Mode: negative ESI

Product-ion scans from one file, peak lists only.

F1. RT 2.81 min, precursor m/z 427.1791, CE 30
{381.176 100%}

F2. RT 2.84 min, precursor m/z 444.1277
{444.128 100%}

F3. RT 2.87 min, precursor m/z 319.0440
{319.044 100%}

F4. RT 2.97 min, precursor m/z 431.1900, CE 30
{59.012 81%; 89.022 100%; 101.022 64%; 385.185 80%}

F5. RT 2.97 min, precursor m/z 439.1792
{431.191 100%; 432.192 15%; 433.198 3%; 439.179 14%}

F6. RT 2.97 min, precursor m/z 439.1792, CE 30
{72.379 64%; 96.860 100%}

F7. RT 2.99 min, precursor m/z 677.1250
{177.016 41%; 178.019 3%; 677.126 100%}

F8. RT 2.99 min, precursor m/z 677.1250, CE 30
{72.992 86%; 96.862 100%}

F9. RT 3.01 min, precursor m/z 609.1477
{607.133 1%; 609.150 100%}

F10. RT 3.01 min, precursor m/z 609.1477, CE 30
{72.445 75%; 96.859 100%; 300.026 70%}

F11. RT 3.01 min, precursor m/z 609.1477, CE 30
{96.862 50%; 300.025 100%}

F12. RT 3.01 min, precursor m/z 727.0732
{609.150 100%; 610.146 29%; 611.148 6%}

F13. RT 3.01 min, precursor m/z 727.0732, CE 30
{96.861 72%; 116.926 100%}

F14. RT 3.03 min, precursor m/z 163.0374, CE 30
{119.048 100%; 163.037 9%}

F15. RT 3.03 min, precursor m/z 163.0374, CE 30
{119.047 100%; 163.037 10%}

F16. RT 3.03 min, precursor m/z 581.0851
{581.086 100%}

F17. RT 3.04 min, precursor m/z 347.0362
{347.036 100%}

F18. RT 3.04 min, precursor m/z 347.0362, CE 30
{163.037 100%}

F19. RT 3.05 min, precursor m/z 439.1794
{439.179 100%}

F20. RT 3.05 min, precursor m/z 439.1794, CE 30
{393.175 100%}

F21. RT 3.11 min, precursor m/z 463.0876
{461.074 4%; 463.088 100%}

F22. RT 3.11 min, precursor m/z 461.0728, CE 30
{96.861 63%; 270.014 41%; 271.023 25%; 298.009 23%; 299.017 42%; 461.068 100%}

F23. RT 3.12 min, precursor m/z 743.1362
{743.138 100%}

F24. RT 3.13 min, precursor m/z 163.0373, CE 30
{119.047 100%; 163.037 6%}

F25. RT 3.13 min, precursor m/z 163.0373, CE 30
{92.993 3%; 118.990 4%; 119.047 100%; 142.989 3%; 163.037 8%}

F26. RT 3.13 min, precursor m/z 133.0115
{133.012 100%}

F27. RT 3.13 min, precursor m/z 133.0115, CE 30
{71.011 59%; 72.991 10%; 96.858 6%; 115.001 100%; 133.011 10%}

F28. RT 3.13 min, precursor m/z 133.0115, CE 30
{71.011 65%; 115.001 100%; 133.011 20%}

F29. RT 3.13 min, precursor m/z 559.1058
{559.106 100%}

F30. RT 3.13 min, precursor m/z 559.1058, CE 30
{96.860 78%; 133.012 100%}

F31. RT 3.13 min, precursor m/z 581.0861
{347.037 98%; 348.039 12%; 378.974 100%; 379.974 18%; 380.977 8%; 581.086 55%}

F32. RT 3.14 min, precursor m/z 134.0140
{133.012 100%; 134.014 3%}

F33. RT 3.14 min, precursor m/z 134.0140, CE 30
{72.015 37%; 96.857 30%; 96.863 42%; 116.004 100%}

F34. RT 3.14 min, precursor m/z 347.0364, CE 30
{119.047 58%; 133.011 49%; 145.026 19%; 163.036 100%; 185.019 33%; 257.040 48%; 301.030 63%}

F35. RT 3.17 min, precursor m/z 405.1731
{405.173 100%}

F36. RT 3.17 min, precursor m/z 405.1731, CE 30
{243.123 100%}

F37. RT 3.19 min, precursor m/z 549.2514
{549.253 100%}

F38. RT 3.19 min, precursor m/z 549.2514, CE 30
{72.544 49%; 96.861 100%}

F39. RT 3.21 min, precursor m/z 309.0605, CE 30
{71.011 14%; 134.034 66%; 149.058 10%; 193.048 100%}

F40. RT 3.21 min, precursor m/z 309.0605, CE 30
{71.011 16%; 96.859 10%; 134.034 52%; 193.048 100%}

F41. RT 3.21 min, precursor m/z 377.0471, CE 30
{72.525 22%; 96.861 32%; 134.034 19%; 193.048 100%}

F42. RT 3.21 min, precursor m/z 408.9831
{193.048 65%; 194.051 6%; 309.061 100%; 310.063 15%; 377.047 5%}

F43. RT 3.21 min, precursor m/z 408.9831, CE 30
{96.860 52%; 116.926 100%}

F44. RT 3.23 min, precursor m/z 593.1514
{593.152 100%}

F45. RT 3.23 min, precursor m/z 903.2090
{593.152 100%; 594.153 29%; 595.153 5%}

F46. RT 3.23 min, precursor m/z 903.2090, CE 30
{96.856 58%; 96.863 100%}

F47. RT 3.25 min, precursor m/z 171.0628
{171.063 100%}

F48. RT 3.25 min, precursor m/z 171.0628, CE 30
{96.863 14%; 104.993 13%; 127.073 100%; 171.064 17%}

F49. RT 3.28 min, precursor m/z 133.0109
{133.011 100%}

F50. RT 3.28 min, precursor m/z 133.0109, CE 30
{71.011 50%; 72.627 36%; 96.860 55%; 115.001 100%}

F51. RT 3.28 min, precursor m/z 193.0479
{133.011 18%; 134.014 1%; 193.048 100%}
